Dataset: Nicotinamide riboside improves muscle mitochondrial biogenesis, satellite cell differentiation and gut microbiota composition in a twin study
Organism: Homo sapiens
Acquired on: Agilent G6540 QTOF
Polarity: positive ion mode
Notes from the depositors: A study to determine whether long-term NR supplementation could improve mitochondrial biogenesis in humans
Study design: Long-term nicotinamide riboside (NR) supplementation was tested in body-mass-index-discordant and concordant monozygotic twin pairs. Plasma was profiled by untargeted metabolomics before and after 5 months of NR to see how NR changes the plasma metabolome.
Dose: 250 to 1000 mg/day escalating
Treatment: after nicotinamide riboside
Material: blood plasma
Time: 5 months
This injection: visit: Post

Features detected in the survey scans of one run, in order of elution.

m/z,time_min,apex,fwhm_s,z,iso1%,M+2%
147.985,2.81,6.3e2,4,-,-,-
234.098,2.82,4.7e2,4,-,-,-
907.528,2.82,4.4e2,10,-,-,-
398.374,2.82,4.0e2,4,-,-,-
168.122,2.83,7.8e2,3,-,-,-
312.158,2.83,5.8e2,13,-,-,-
164.128,2.83,5.5e2,5,-,-,-
625.517,2.83,5.4e2,5,1,56,-
144.102,2.83,4.1e2,4,-,-,-
422.350,2.83,3.9e2,4,-,-,-
203.064,2.84,8.3e2,18,-,-,-
300.200,2.84,5.5e2,4,-,-,-
274.014,2.84,5.0e2,6,-,-,-
283.175,2.84,4.2e2,13,-,-,-
153.102,2.84,4.1e2,3,-,-,-
59.060,2.84,3.8e2,4,-,-,-
627.533,2.85,1.3e3,6,1,62,-
263.111,2.85,1.1e3,4,-,-,-
909.544,2.85,7.4e2,5,-,-,-
372.274,2.85,4.9e2,15,-,-,-
196.145,2.85,3.8e2,5,-,-,-
255.204,2.86,3.8e2,9,-,-,-
395.356,2.87,1.4e3,4,-,-,-
513.419,2.87,6.9e2,58,-,-,-
158.068,2.87,6.7e2,22,-,-,-
365.342,2.87,3.8e2,7,-,-,-
623.500,2.88,6.1e2,5,-,-,-
585.477,2.88,4.4e2,20,-,-,-
541.453,2.89,7.6e2,9,-,-,-
364.307,2.89,7.0e2,20,-,-,-
193.140,2.89,4.4e2,4,-,-,-
175.145,2.89,4.3e2,7,-,-,-
122.054,2.90,1.1e3,20,-,-,-
285.299,2.90,6.9e2,6,-,-,-
396.361,2.90,4.5e2,6,-,-,-
675.676,2.90,4.4e2,19,-,-,-
222.112,2.90,4.2e2,17,-,-,-
155.117,2.90,4.1e2,10,-,-,-
157.170,2.91,4.5e2,18,-,-,-
406.203,2.91,4.4e2,13,-,-,-
623.505,2.91,4.4e2,6,1,61,-
309.296,2.91,4.4e2,5,-,-,-
76.075,2.92,5.4e2,4,-,-,-
325.202,2.92,5.1e2,17,-,-,-
114.091,2.92,4.7e2,9,-,-,-
497.424,2.93,7.9e2,46,-,-,-
391.284,2.93,6.8e2,34,-,-,-
109.076,2.93,6.1e2,29,-,-,-
166.086,2.94,7.0e2,4,-,-,-
386.125,2.94,6.4e2,8,-,-,-
688.518,2.94,5.0e2,12,-,-,-
337.319,2.94,4.8e2,8,-,-,-
223.216,2.94,4.8e2,9,-,-,-
599.502,2.95,1.4e3,4,-,-,-
157.134,2.95,7.3e2,17,-,-,-
881.514,2.95,6.6e2,6,1,49,-
262.253,2.95,5.8e2,13,-,-,-
347.313,2.95,4.9e2,10,-,-,-
145.133,2.96,8.0e2,5,-,-,-
272.235,2.96,4.4e2,3,-,-,-
497.343,2.96,4.0e2,7,-,-,-
195.123,2.97,1.6e3,48,-,-,-
227.171,2.97,9.4e2,6,-,-,-
378.325,2.97,6.6e2,25,-,-,-
237.232,2.97,6.3e2,18,-,-,-
363.314,2.97,5.9e2,6,-,-,-
440.383,2.97,5.1e2,11,-,-,-
251.155,2.97,4.5e2,11,-,-,-
147.983,2.98,3.8e2,6,-,-,-
226.159,2.99,1.4e3,43,-,-,-
199.129,2.99,8.5e2,6,-,-,-
213.196,2.99,5.6e2,9,-,-,-
450.321,2.99,4.4e2,5,-,-,-
398.372,3.00,5.5e2,6,-,-,-
133.077,3.00,5.3e2,6,-,-,-
408.331,3.00,4.9e2,8,-,-,-
454.375,3.00,4.3e2,9,-,-,-
266.222,3.01,7.0e2,16,-,-,-
197.129,3.01,6.2e2,5,-,-,-
710.206,3.02,5.0e2,48,-,-,-
385.351,3.02,5.0e2,11,-,-,-
708.499,3.02,4.7e2,30,-,-,-
365.346,3.02,4.3e2,4,-,-,-
111.092,3.02,4.1e2,7,-,-,-
193.143,3.02,4.0e2,17,-,-,-
231.171,3.03,6.7e2,7,-,-,-
197.127,3.03,5.9e2,9,-,-,-
265.118,3.03,3.9e2,7,-,-,-
363.310,3.04,8.8e2,14,-,-,-
145.985,3.04,8.3e2,13,-,-,-
702.535,3.04,5.9e2,16,-,-,-
105.042,3.04,4.1e2,6,-,-,-
350.326,3.06,2.3e3,108,-,-,-
381.340,3.06,6.7e2,16,-,-,-
229.199,3.06,6.5e2,10,-,-,-
80.948,3.06,4.8e2,22,-,-,-
153.102,3.06,4.3e2,6,-,-,-
484.411,3.06,4.1e2,8,-,-,-
226.179,3.07,1.2e3,10,-,-,-
615.490,3.07,5.8e2,13,-,-,-
659.515,3.07,5.3e2,14,-,-,-
312.161,3.07,4.5e2,9,-,-,-
289.294,3.07,4.4e2,6,-,-,-
601.518,3.08,6.7e2,6,-,-,-
538.538,3.08,5.0e2,35,-,-,-
142.098,3.08,4.8e2,9,-,-,-
300.202,3.08,4.5e2,6,-,-,-
155.117,3.08,4.3e2,7,-,-,-
123.054,3.08,4.2e2,7,-,-,-
250.179,3.08,4.2e2,12,-,-,-
59.060,3.08,3.8e2,11,-,-,-
181.133,3.09,7.6e2,5,-,-,-
150.114,3.09,7.4e2,5,-,-,-
341.169,3.09,4.2e2,4,-,-,-
172.098,3.09,4.1e2,7,-,-,-
601.465,3.09,4.1e2,7,-,-,-
257.222,3.10,5.2e2,11,-,-,-
272.233,3.10,5.1e2,11,-,-,-
115.086,3.10,3.9e2,7,-,-,-
227.175,3.11,1.2e3,7,-,-,-
243.207,3.11,7.9e2,9,-,-,-
242.222,3.11,7.0e2,24,-,-,-
565.566,3.11,7.0e2,20,-,-,-
195.148,3.11,6.8e2,9,-,-,-
351.330,3.11,6.2e2,28,-,-,-
107.069,3.11,4.1e2,6,-,-,-
198.157,3.12,4.7e2,8,-,-,-
125.937,3.13,8.4e2,4,-,-,-
497.421,3.13,6.9e2,12,-,-,-
256.174,3.13,4.1e2,5,-,-,-
276.195,3.14,1.2e3,9,-,-,-
288.228,3.14,4.7e2,8,-,-,-
440.386,3.14,4.0e2,4,-,-,-
86.908,3.15,1.4e3,5,-,-,-
309.299,3.15,5.5e2,17,-,-,-
600.467,3.16,1.0e3,18,-,-,-
425.367,3.16,8.4e2,23,-,-,-
153.138,3.16,4.7e2,6,-,-,-
359.124,3.17,8.7e2,7,-,-,-
428.381,3.17,5.7e2,10,-,-,-
181.170,3.17,5.0e2,6,-,-,-
484.401,3.17,4.4e2,10,-,-,-
266.222,3.18,5.9e2,5,-,-,-
454.373,3.18,4.5e2,7,-,-,-
289.291,3.18,4.1e2,8,-,-,-
322.285,3.19,6.2e2,27,-,-,-
497.427,3.19,6.0e2,9,-,-,-
330.097,3.19,4.1e2,6,-,-,-
557.446,3.20,6.2e2,24,-,-,-
162.127,3.20,4.7e2,20,-,-,-
316.320,3.20,4.6e2,13,-,-,-
688.520,3.20,4.4e2,9,-,-,-
199.131,3.21,6.9e2,15,-,-,-
760.580,3.21,5.0e2,26,-,-,-
391.342,3.22,7.6e2,8,-,-,-
575.501,3.22,6.6e2,6,-,-,-
282.279,3.22,5.1e2,9,-,-,-
131.163,3.22,4.2e2,7,-,-,-
276.197,3.23,5.3e2,3,-,-,-
114.092,3.23,4.6e2,9,-,-,-
336.316,3.24,9.1e2,16,-,-,-
628.500,3.24,8.4e2,25,-,-,-
60.080,3.24,7.0e2,4,-,-,-
195.185,3.24,5.4e2,32,-,-,-
171.149,3.24,3.9e2,7,-,-,-
615.485,3.25,6.4e2,12,-,-,-
150.127,3.25,3.9e2,3,-,-,-
190.913,3.26,1.2e3,4,-,-,-
274.874,3.26,1.1e3,2,-,-,-
142.087,3.26,6.9e2,5,-,-,-
300.205,3.26,4.3e2,3,-,-,-
358.835,3.27,1.4e3,2,-,-,-
610.719,3.27,1.2e3,2,-,-,-
701.409,3.27,1.1e3,5,1,44,-
183.006,3.27,1.1e3,4,-,-,-
189.053,3.27,7.8e2,7,-,-,-
376.297,3.27,7.6e2,4,-,-,-
230.187,3.27,6.6e2,5,-,-,-
266.151,3.28,8.7e2,2,-,-,-
422.304,3.28,8.4e2,6,-,-,-
778.641,3.28,7.3e2,2,-,-,-
357.239,3.28,6.9e2,7,-,-,-
630.688,3.28,6.1e2,7,-,-,-
1030.522,3.28,5.8e2,2,-,-,-
946.558,3.28,5.8e2,2,-,-,-
603.518,3.28,5.7e2,8,-,-,-
133.074,3.28,4.3e2,6,-,-,-
628.689,3.29,1.8e3,8,-,-,-
266.220,3.29,6.9e2,3,-,-,-
265.131,3.29,6.1e2,8,-,-,-
1216.415,3.30,2.2e3,7,1,38,-
1300.375,3.30,1.9e3,7,-,-,-
156.042,3.30,1.8e3,8,-,-,-
1302.374,3.30,1.5e3,6,-,-,-
1382.338,3.30,1.2e3,6,-,-,-
882.569,3.30,9.9e2,7,-,-,-
1090.474,3.30,9.4e2,6,1,86,-
714.648,3.30,8.8e2,3,-,-,-
1089.475,3.30,8.4e2,5,-,-,-
1005.516,3.30,8.3e2,4,-,-,-
372.258,3.30,6.6e2,7,-,-,-
233.077,3.30,6.5e2,8,-,-,-
575.491,3.30,6.1e2,5,-,-,-
1341.354,3.30,5.5e2,6,-,-,-
534.347,3.30,4.3e2,8,-,-,-
459.307,3.31,2.3e3,8,1,33,19
1468.297,3.31,1.9e3,6,1,48,44
1214.417,3.31,1.9e3,7,1,48,-
1552.259,3.31,1.3e3,6,1,68,66
1134.452,3.31,1.1e3,7,1,30,35
1386.338,3.31,1.1e3,6,1,31,50
1257.394,3.31,8.4e2,6,1,100,85
921.552,3.31,6.2e2,6,-,-,-
1132.951,3.31,5.1e2,4,-,-,-
1256.391,3.31,4.6e2,6,-,-,-
1384.841,3.31,4.1e2,5,-,-,-
473.322,3.32,1.4e3,8,1,28,-
1006.511,3.32,1.1e3,6,1,74,-
1466.299,3.32,1.0e3,6,-,-,-
1550.260,3.32,7.6e2,3,-,-,-
1342.357,3.32,7.4e2,6,-,-,-
1426.314,3.32,6.5e2,8,1,96,57
1596.240,3.32,5.9e2,5,-,-,-
53.620,3.32,5.5e2,4,-,-,-
1509.278,3.32,4.6e2,4,-,-,-
1344.354,3.32,4.5e2,5,-,-,-
1593.241,3.32,4.1e2,5,1,117,-
1510.779,3.32,3.9e2,4,2,226,-
1088.472,3.32,3.9e2,7,-,-,-
415.281,3.33,2.3e3,9,-,-,-
1130.454,3.33,1.8e3,7,1,60,-
503.333,3.33,1.8e3,9,1,32,-
1384.336,3.33,1.8e3,6,-,-,-
401.265,3.33,1.4e3,8,1,23,-
429.296,3.33,1.2e3,9,1,38,-
489.317,3.33,1.1e3,7,-,-,-
591.385,3.33,8.8e2,9,-,-,-
1383.340,3.33,8.3e2,6,-,-,-
561.373,3.33,8.0e2,8,-,-,-
1173.436,3.33,7.5e2,6,1,103,83
1004.513,3.33,6.6e2,6,-,-,-
1472.290,3.33,3.9e2,6,-,-,-
1218.412,3.34,1.2e3,9,1,28,-
1298.375,3.34,1.2e3,7,1,58,-
1550.249,3.34,7.5e2,4,1,71,-
294.843,3.34,7.3e2,7,-,-,-
795.614,3.34,5.0e2,6,-,-,-
1215.920,3.34,4.8e2,4,-,-,-
621.396,3.34,4.4e2,8,-,-,-
1172.435,3.34,3.9e2,4,-,-,-
1090.977,3.34,3.9e2,6,-,-,-
80.993,3.35,1.5e3,8,-,-,-
547.359,3.35,1.3e3,8,-,-,-
445.290,3.35,1.1e3,8,-,-,-
1047.494,3.35,1.0e3,6,-,-,-
376.805,3.35,9.9e2,7,-,-,-
1133.457,3.35,9.3e2,6,-,-,-
1301.376,3.35,8.3e2,6,-,-,-
462.765,3.35,6.4e2,7,-,-,-
1425.317,3.35,5.4e2,6,-,-,-
577.369,3.35,5.0e2,10,-,-,-
605.401,3.35,4.0e2,9,-,-,-
517.346,3.36,8.3e2,8,1,37,-
1385.335,3.36,8.1e2,6,-,-,-
1467.295,3.36,7.0e2,6,-,-,-
1260.389,3.36,4.1e2,4,-,-,-
1471.302,3.36,4.0e2,5,-,-,-
533.343,3.37,9.8e2,10,-,-,-
371.255,3.38,1.6e3,9,-,-,-
635.412,3.38,6.9e2,7,-,-,-
416.284,3.38,6.3e2,10,-,-,-
385.270,3.39,1.2e3,10,-,-,-
466.291,3.39,6.6e2,4,-,-,-
125.107,3.40,1.5e3,4,-,-,-
199.127,3.40,6.1e2,6,-,-,-
227.151,3.40,4.0e2,3,-,-,-
130.159,3.41,1.9e3,6,-,-,-
861.574,3.41,1.6e3,2,-,-,-
288.290,3.41,1.3e3,5,-,-,-
350.326,3.41,1.1e3,5,-,-,-
901.431,3.41,1.0e3,4,-,-,-
195.121,3.41,9.1e2,6,-,-,-
922.363,3.41,9.0e2,5,-,-,-
903.429,3.41,8.8e2,4,-,-,-
989.142,3.41,7.2e2,4,-,-,-
151.096,3.41,7.1e2,6,-,-,-
920.365,3.41,7.0e2,2,-,-,-
905.430,3.41,6.6e2,4,-,-,-
203.065,3.41,5.8e2,5,-,-,-
941.293,3.41,5.6e2,6,-,-,-
243.285,3.41,5.4e2,5,-,-,-
876.508,3.41,4.7e2,4,-,-,-
290.286,3.41,4.7e2,7,-,-,-
227.174,3.41,4.6e2,5,-,-,-
644.492,3.41,4.2e2,4,-,-,-
1006.078,3.42,2.0e3,4,-,-,-
1010.074,3.42,1.8e3,3,-,-,-
840.639,3.42,1.8e3,2,-,-,-
838.643,3.42,1.6e3,2,-,-,-
817.713,3.42,1.5e3,2,-,-,-
408.367,3.42,1.5e3,5,1,31,-
1012.069,3.42,1.3e3,3,-,-,-
882.499,3.42,1.2e3,2,-,-,-
857.574,3.42,1.2e3,2,-,-,-
815.716,3.42,1.2e3,4,-,-,-
880.502,3.42,1.1e3,3,-,-,-
863.566,3.42,9.8e2,2,-,-,-
782.281,3.42,9.5e2,3,-,-,-
987.147,3.42,9.4e2,4,-,-,-
821.709,3.42,9.2e2,2,-,-,-
884.497,3.42,9.2e2,2,-,-,-
364.339,3.42,8.5e2,5,-,-,-
985.146,3.42,8.4e2,3,-,-,-
964.221,3.42,8.3e2,4,-,-,-
786.274,3.42,8.2e2,4,-,-,-
943.293,3.42,8.2e2,4,-,-,-
166.086,3.42,8.0e2,4,-,-,-
796.784,3.42,7.7e2,2,-,-,-
794.784,3.42,7.6e2,3,-,-,-
878.504,3.42,7.4e2,4,-,-,-
945.286,3.42,6.9e2,4,-,-,-
962.223,3.42,6.8e2,4,-,-,-
968.212,3.42,6.7e2,4,-,-,-
1002.084,3.42,6.6e2,4,-,-,-
926.355,3.42,6.0e2,3,-,-,-
834.649,3.42,5.8e2,2,-,-,-
714.343,3.42,5.7e2,4,-,-,-
899.431,3.42,5.6e2,4,-,-,-
114.066,3.42,4.8e2,5,-,-,-
234.223,3.42,4.7e2,4,-,-,-
469.393,3.42,4.2e2,4,-,-,-
376.298,3.43,1.9e3,4,-,-,-
334.693,3.43,1.9e3,5,-,-,-
264.756,3.43,1.8e3,14,-,-,-
560.485,3.43,1.6e3,12,-,-,-
55.989,3.43,1.4e3,3,-,-,-
558.487,3.43,1.4e3,6,-,-,-
562.484,3.43,1.3e3,7,-,-,-
484.555,3.43,1.3e3,13,-,-,-
710.347,3.43,1.2e3,3,-,-,-
708.349,3.43,1.2e3,4,-,-,-
634.417,3.43,1.1e3,5,-,-,-
663.455,3.43,1.1e3,4,-,-,-
636.413,3.43,1.0e3,7,-,-,-
340.686,3.43,9.9e2,12,-,-,-
284.295,3.43,9.0e2,5,-,-,-
784.279,3.43,8.2e2,4,-,-,-
924.361,3.43,8.0e2,4,-,-,-
712.349,3.43,7.7e2,4,-,-,-
966.217,3.43,7.4e2,5,-,-,-
556.489,3.43,7.2e2,3,-,-,-
632.423,3.43,7.2e2,4,-,-,-
947.282,3.43,7.1e2,4,-,-,-
91.966,3.43,6.4e2,3,-,-,-
1014.064,3.43,6.1e2,3,-,-,-
391.340,3.43,5.7e2,2,-,-,-
983.155,3.43,5.5e2,4,-,-,-
158.153,3.43,4.5e2,6,-,-,-
222.113,3.43,4.0e2,6,-,-,-
260.072,3.43,3.9e2,3,-,-,-
486.552,3.44,1.8e3,5,-,-,-
410.623,3.44,1.6e3,12,-,-,-
414.617,3.44,7.1e2,14,-,-,-
706.354,3.44,6.9e2,5,-,-,-
564.483,3.44,5.8e2,2,-,-,-
638.411,3.44,5.5e2,9,-,-,-
188.827,3.45,1.9e3,4,-,-,-
488.550,3.45,1.2e3,6,-,-,-
71.037,3.45,7.3e2,7,-,-,-
500.285,3.45,5.9e2,3,-,-,-
239.148,3.45,4.2e2,8,-,-,-
122.053,3.45,4.1e2,5,-,-,-
547.400,3.46,3.8e2,2,-,-,-
145.097,3.50,5.4e2,12,-,-,-
199.126,3.50,5.1e2,4,-,-,-
260.071,3.52,7.8e2,7,-,-,-
226.181,3.52,6.9e2,8,-,-,-
313.157,3.53,4.9e2,4,-,-,-
297.244,3.53,4.9e2,7,-,-,-
376.297,3.54,2.0e3,10,-,-,-
336.325,3.54,1.7e3,7,-,-,-
276.196,3.54,1.1e3,10,-,-,-
1010.069,3.54,7.4e2,7,-,-,-
189.058,3.54,7.3e2,16,-,-,-
710.349,3.54,5.6e2,7,-,-,-
55.990,3.54,5.0e2,4,-,-,-
712.348,3.54,4.7e2,6,-,-,-
884.497,3.54,4.0e2,12,-,-,-
692.376,3.54,3.9e2,5,-,-,-
116.891,3.55,1.6e3,5,-,-,-
285.006,3.55,1.6e3,6,-,-,-
225.035,3.55,1.1e3,6,-,-,-
1006.076,3.55,1.1e3,4,-,-,-
190.823,3.55,8.0e2,8,-,-,-
312.326,3.55,7.8e2,18,-,-,-
1004.077,3.55,7.5e2,6,-,-,-
994.094,3.55,7.4e2,8,-,-,-
544.510,3.55,6.2e2,15,-,-,-
143.119,3.55,5.9e2,6,-,-,-
784.279,3.55,5.9e2,4,-,-,-
